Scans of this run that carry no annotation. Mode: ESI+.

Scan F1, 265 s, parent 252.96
strong (>30%): 98.71 174.98 198.92 216.94 234.95 236.95 252.95
medium (5-30%): 55.63 204.94 213.92

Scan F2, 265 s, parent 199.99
strong (>30%): 50.13 140.96 146.95 156.96 156.98 163.96 174.98 176.98
medium (5-30%): 73.77 158.97

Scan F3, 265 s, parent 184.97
strong (>30%): 88.95 97.96 115.97 124.97 125.48 125.98 133.98 140.38 153.97 156.97

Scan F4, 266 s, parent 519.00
strong (>30%): 143.09 247.93 248.91 312.47 329.47 339.47 348.48 373.53 432.94 454.91

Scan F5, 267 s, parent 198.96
strong (>30%): 120.95 138.97 140.97 152.96 156.97 162.97 167.60 174.98 175.97 176.99

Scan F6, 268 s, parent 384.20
strong (>30%): 61.71 233.11 255.16 288.99 299.89 302.87 307.32 319.88 332.40 344.89

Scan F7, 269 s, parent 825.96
strong (>30%): 581.93 825.96
medium (5-30%): 76.22 133.23 296.91 357.89 443.84 460.06 532.39 689.39

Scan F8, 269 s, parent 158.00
strong (>30%): 46.85 70.62 86.36 88.95 106.99 112.46 124.97 135.98 142.98 154.95

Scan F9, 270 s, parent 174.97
strong (>30%): 75.58 115.97 127.94 134.94 138.95 139.95 142.98 154.95 156.96 174.98

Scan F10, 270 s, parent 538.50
strong (>30%): 246.95 309.25 312.45 330.96 339.50 348.49 349.00 451.95 453.95 477.34

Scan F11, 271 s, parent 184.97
strong (>30%): 97.96 133.98 142.98
medium (5-30%): 106.97 107.96 115.97 116.47 119.96 124.97 125.47

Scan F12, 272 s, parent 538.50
strong (>30%): 199.97 257.05 329.47 330.99 339.48 344.95 348.48 433.81 442.49 454.93

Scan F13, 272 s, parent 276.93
strong (>30%): 152.95 198.93 234.95
medium (5-30%): 132.90 134.94 149.10 189.99 200.92 216.94 248.94

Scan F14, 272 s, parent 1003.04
strong (>30%): 84.92 216.03 596.35 621.94 674.55 735.98 780.16 857.76 943.96 971.22

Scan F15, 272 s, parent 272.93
strong (>30%): 106.85 208.94 216.94 234.95
medium (5-30%): 95.89 115.06 133.98 142.98 212.91 226.89

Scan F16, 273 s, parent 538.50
strong (>30%): 185.51 312.46 312.96 339.48 339.99 359.89 395.48 404.48 416.31 451.49

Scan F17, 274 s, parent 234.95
strong (>30%): 58.11 120.96 167.91 171.47 193.93 194.96 198.93 216.94 216.97 234.95

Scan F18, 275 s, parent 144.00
strong (>30%): 48.91 88.95 103.95 106.69 116.47 138.95
medium (5-30%): 116.93 133.98

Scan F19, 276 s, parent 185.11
strong (>30%): 104.95 115.97 120.95 124.97 125.98 133.98 134.48 134.94 142.99 174.98

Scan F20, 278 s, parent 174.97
strong (>30%): 51.98 124.97 130.06 131.05 133.98 134.94 156.96 157.96 161.96 174.97

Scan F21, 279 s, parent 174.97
strong (>30%): 106.96 107.47 120.97 138.95 140.96 142.96 154.96 156.96 166.98 174.97

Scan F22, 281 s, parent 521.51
strong (>30%): 95.01 270.50 278.92 283.47 312.89 339.49 451.49 453.95 454.83 470.85

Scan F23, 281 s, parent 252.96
strong (>30%): 87.30 180.92 198.93 216.94 218.93 232.94 234.95 252.96
medium (5-30%): 121.54 180.95

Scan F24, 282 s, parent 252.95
strong (>30%): 56.41 172.96 185.93 194.91 198.93 210.70 216.94 234.95 235.94 236.93

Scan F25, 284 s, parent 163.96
strong (>30%): 98.00 106.96 116.97 133.99 134.97 135.94 140.94 142.98 145.95 157.03

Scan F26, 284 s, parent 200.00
strong (>30%): 49.75 120.95 139.97 140.96 156.97 158.97 174.97 175.03 184.12 191.94

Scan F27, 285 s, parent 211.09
strong (>30%): 106.97 115.97 116.93 124.31 133.98 136.95 142.99 148.02 166.96 194.91

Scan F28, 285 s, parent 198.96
strong (>30%): 135.60 138.96 140.96 156.97 157.95 158.97 170.97 174.97 174.99 176.98

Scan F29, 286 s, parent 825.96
strong (>30%): 100.15 259.96 337.90 413.32 433.95 644.77 680.69 693.94 825.95
medium (5-30%): 104.04

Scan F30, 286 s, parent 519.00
strong (>30%): 95.01 155.00 237.95 238.95 241.93 256.98 339.48 339.94 348.49 443.09

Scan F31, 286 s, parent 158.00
strong (>30%): 97.96 107.52 118.46 124.98 130.17 133.98 134.48 134.97 142.98 143.98

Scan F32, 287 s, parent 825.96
strong (>30%): 175.99 177.75 232.98 825.96
medium (5-30%): 468.92 471.94 543.95 588.23 613.76 693.95

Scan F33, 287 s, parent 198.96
strong (>30%): 120.95 122.95 138.96 156.97 158.97 174.98 176.98 192.98
medium (5-30%): 124.96 162.95

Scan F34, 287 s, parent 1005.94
strong (>30%): 528.93 581.17 654.69 736.94 785.14 800.83 882.66 944.01 945.01 1005.99

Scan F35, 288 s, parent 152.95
strong (>30%): 116.93 117.05 134.95 152.95
medium (5-30%): 130.38 135.07

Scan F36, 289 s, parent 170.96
strong (>30%): 79.81 88.95 116.93 133.97 134.47 134.95 142.98 148.01 170.96 171.04

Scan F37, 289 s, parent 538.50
strong (>30%): 170.97 247.93 299.96 312.45 330.49 339.48 339.51 395.48 408.33 442.99

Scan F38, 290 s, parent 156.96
strong (>30%): 93.29 106.97 124.98 128.78 133.98 134.94 142.98 143.49 144.98 152.95

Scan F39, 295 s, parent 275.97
strong (>30%): 152.02 186.93 198.92 208.93 216.94 234.95 235.95 238.07 238.92 240.94

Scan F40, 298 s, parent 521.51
strong (>30%): 95.01 168.63 212.63 247.94 250.91 291.48 383.82 413.92 428.84 521.27

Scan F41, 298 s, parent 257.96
strong (>30%): 62.00 116.17 120.96 124.97 134.05 198.93 216.93 217.08 234.94 235.94

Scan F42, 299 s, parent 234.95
strong (>30%): 97.96 101.88 143.49 148.03 150.92 160.91 162.93 182.92 216.96 234.95

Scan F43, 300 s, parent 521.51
strong (>30%): 239.96 312.97 330.97 386.99 394.50 395.48 410.93 451.50 453.95 454.99

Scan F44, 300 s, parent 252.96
strong (>30%): 198.93 234.94 252.95
medium (5-30%): 45.97 113.27 144.63 187.78 192.97 216.94 227.44

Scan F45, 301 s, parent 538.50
strong (>30%): 54.63 168.99 221.11 338.40 339.48 368.47 395.48 413.92 436.81 536.27

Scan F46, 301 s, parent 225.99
strong (>30%): 120.95 132.90 134.94 138.96 141.07 142.98 148.94 156.92 156.98 192.92

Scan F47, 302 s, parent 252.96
strong (>30%): 49.79 99.09 158.92 171.08 177.89 198.93 234.95 252.96
medium (5-30%): 110.77 176.93

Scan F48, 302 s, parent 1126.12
strong (>30%): 205.13
medium (5-30%): 80.01 178.13 203.05 206.14 341.71 352.95 730.94 960.14 963.16

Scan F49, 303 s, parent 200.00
strong (>30%): 75.86 138.95 139.96 140.96 156.96 156.98 158.97 174.97 176.98 181.02

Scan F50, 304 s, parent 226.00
strong (>30%): 95.08 110.97 122.97 134.80 138.97 153.04 156.97 168.93 174.98 186.96

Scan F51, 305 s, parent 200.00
strong (>30%): 138.96 140.96 156.97 158.97 174.97 176.98 195.02
medium (5-30%): 157.57 175.97 194.99

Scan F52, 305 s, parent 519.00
strong (>30%): 151.13 205.70 294.89 321.93 334.85 338.56 339.49 386.48 406.71 430.85

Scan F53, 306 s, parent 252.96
strong (>30%): 177.91 178.95 198.93 216.94 234.95 239.84 241.94 248.84
medium (5-30%): 123.62 152.95

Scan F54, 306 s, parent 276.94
strong (>30%): 80.20 129.06 150.58 152.95 170.96 198.93 216.94 225.91 234.95 252.96

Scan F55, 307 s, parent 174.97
strong (>30%): 138.95 138.96 156.96 174.97
medium (5-30%): 72.75 116.94 124.98 133.98 152.98 166.46

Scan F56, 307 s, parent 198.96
strong (>30%): 55.08 99.20 134.94 138.96 140.97 156.98 158.97 174.97 175.97 176.98

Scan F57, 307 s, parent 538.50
strong (>30%): 212.91 249.00 255.96 298.40 321.93 339.50 342.91 348.49 433.92 451.48

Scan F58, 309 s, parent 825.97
strong (>30%): 556.28 693.95 825.97
medium (5-30%): 191.51 245.89 270.94 281.92 558.54 661.13 826.07

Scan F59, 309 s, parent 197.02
strong (>30%): 78.92 130.57 134.95 138.96 156.96 157.96 174.98 176.97 179.00 194.99

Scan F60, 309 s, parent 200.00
strong (>30%): 138.95 140.96 153.47 156.96 158.97 174.98 176.98
medium (5-30%): 91.80 116.94 198.01

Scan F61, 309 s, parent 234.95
strong (>30%): 64.18 101.15 156.11 157.03 168.97 174.91 200.43 200.95 216.93 234.95

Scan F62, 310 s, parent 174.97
strong (>30%): 104.05 115.97 120.96 133.98 134.94 147.13 153.98 157.96 172.97 174.97

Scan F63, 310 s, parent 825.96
strong (>30%): 104.11 236.96 335.93 455.26 471.92 623.38 628.02 676.00 802.41 825.96

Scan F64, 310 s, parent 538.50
strong (>30%): 95.02 160.09 228.92 256.97 263.91 330.47 339.48 348.49 358.48 536.31

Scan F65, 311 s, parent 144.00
strong (>30%): 73.47 82.93 116.93 133.98
medium (5-30%): 120.94

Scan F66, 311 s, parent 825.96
strong (>30%): 825.97
medium (5-30%): 357.94 427.07 464.78 552.09 583.97 594.26 622.70 671.91 673.98

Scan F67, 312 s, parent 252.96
strong (>30%): 194.91 198.93 220.90 231.44 234.95 248.93 252.94 252.97
medium (5-30%): 205.99 216.98

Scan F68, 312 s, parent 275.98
strong (>30%): 94.24 159.93 174.26 176.38 198.93 216.95 234.95 236.94 236.96 242.91

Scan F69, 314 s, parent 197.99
strong (>30%): 120.95 140.96 156.96 174.97
medium (5-30%): 108.78 138.96 157.96 158.97 176.98 178.98

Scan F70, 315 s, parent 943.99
strong (>30%): 451.51 943.98
medium (5-30%): 334.09 676.69 680.68 694.17 769.70 772.96 901.98 938.29

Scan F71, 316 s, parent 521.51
strong (>30%): 134.09 157.24 283.47 312.48 330.45 386.48 395.48 398.14 454.94 521.78

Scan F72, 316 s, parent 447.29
strong (>30%): 283.35 447.29
medium (5-30%): 74.83 233.03 308.97 317.37 321.91 364.86 386.29 406.51

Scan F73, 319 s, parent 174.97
strong (>30%): 124.98 125.94 138.96 142.08 156.96 174.98
medium (5-30%): 53.52 109.09 116.93 160.09

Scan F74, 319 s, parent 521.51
strong (>30%): 95.01 168.98 302.46 323.47 348.49 395.48 419.64 423.50 433.95 442.51

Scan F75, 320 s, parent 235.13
strong (>30%): 72.97 112.92 114.70 142.11 150.91 160.90 162.92 188.94 194.95 234.94

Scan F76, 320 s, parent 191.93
strong (>30%): 97.97 123.04 134.48 134.95 151.95 152.96 154.96 156.95 164.99 170.96

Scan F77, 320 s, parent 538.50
strong (>30%): 170.98 230.93 312.49 320.47 331.96 339.47 347.17 386.99 430.88 503.06

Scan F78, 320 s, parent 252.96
strong (>30%): 141.97 145.94 176.93 180.91 194.90 198.93 199.93 234.95 250.86 252.95

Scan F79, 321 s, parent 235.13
strong (>30%): 96.99 138.03 156.00 169.93 182.93 184.95 198.93 204.96 214.65 216.94

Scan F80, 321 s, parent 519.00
strong (>30%): 50.45 128.56 168.99 246.45 256.98 282.48 339.48 352.81 391.89 473.34

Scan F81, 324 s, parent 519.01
strong (>30%): 150.97 204.11 231.43 295.89 320.94 330.96 368.48 389.30 432.31 462.97

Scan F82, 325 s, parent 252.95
strong (>30%): 85.44 178.08 180.92 193.96 200.92 234.95 234.98 235.97 239.93 252.96

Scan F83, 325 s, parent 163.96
strong (>30%): 62.30 105.07 120.94 124.98 125.97 133.08 134.06 134.95 142.98 152.95

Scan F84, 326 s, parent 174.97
strong (>30%): 138.95 174.97
medium (5-30%): 73.53 116.93 133.98 142.99 152.96 155.45 156.96 157.97

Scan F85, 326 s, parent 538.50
strong (>30%): 104.03 228.06 229.93 256.47 262.48 281.93 331.21 339.48 413.52 445.26

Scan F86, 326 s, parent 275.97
strong (>30%): 134.95 198.93 234.95
medium (5-30%): 139.38 166.92 181.92 201.07 201.93 216.94 248.94

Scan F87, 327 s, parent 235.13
strong (>30%): 107.09 111.18 125.06 155.92 183.92 186.94 198.94 207.45 216.95 234.94

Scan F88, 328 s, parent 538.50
strong (>30%): 144.08 150.96 292.49 299.31 339.48 377.48 386.48 395.49 409.18 498.49

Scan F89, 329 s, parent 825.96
strong (>30%): 121.04 446.94 561.26 581.74 581.93 672.71 693.95 822.00 825.97
medium (5-30%): 592.75

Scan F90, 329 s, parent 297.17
strong (>30%): 162.92 168.93 176.94 198.94 220.42 231.08 237.97 251.91 254.47 263.87

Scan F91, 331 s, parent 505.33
strong (>30%): 184.08 323.46 505.34
medium (5-30%): 142.07 324.86 339.89 346.41 390.87 398.14 435.18

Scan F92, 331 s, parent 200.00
strong (>30%): 90.17 122.95 134.97 138.95 156.96 158.97 160.12 174.97 176.98 194.99

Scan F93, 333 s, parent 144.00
strong (>30%): 84.96 88.95 104.01 115.97 116.93 124.98 134.95
medium (5-30%): 122.02 133.97

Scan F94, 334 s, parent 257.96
strong (>30%): 93.78 138.95 187.07 198.30 198.92 198.97 216.93 231.93 234.93 236.94

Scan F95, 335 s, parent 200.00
strong (>30%): 57.79 131.98 138.92 138.96 139.95 140.96 156.96 156.99 174.97 194.99

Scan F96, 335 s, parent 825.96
strong (>30%): 581.93 693.94 825.96
medium (5-30%): 467.95 567.77 662.73 678.75 741.16 752.73 825.77

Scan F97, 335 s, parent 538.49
strong (>30%): 84.84 205.97 282.48 312.46 321.97 335.76 348.48 370.96 377.49 395.48

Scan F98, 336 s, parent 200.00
strong (>30%): 50.69 78.05 136.96 138.95 139.94 140.96 156.96 158.97 174.98 176.98

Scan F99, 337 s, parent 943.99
strong (>30%): 844.58 944.00
medium (5-30%): 290.16 540.30 669.09 768.98 780.59 785.65 812.67 825.62

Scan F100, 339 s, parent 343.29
strong (>30%): 240.23
medium (5-30%): 80.28 90.60 115.67 173.03 215.05 248.95 258.91 323.21 330.91

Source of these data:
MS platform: maXis
Study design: Fractions of extracts from 39 marine-derived actinomycete bacterial strains were analysed by LC-MS for natural product discovery. Solvent blanks are interspersed between samples. No experimental comparison is designed.
Run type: blank
Project: ICBG Stuffs Upload
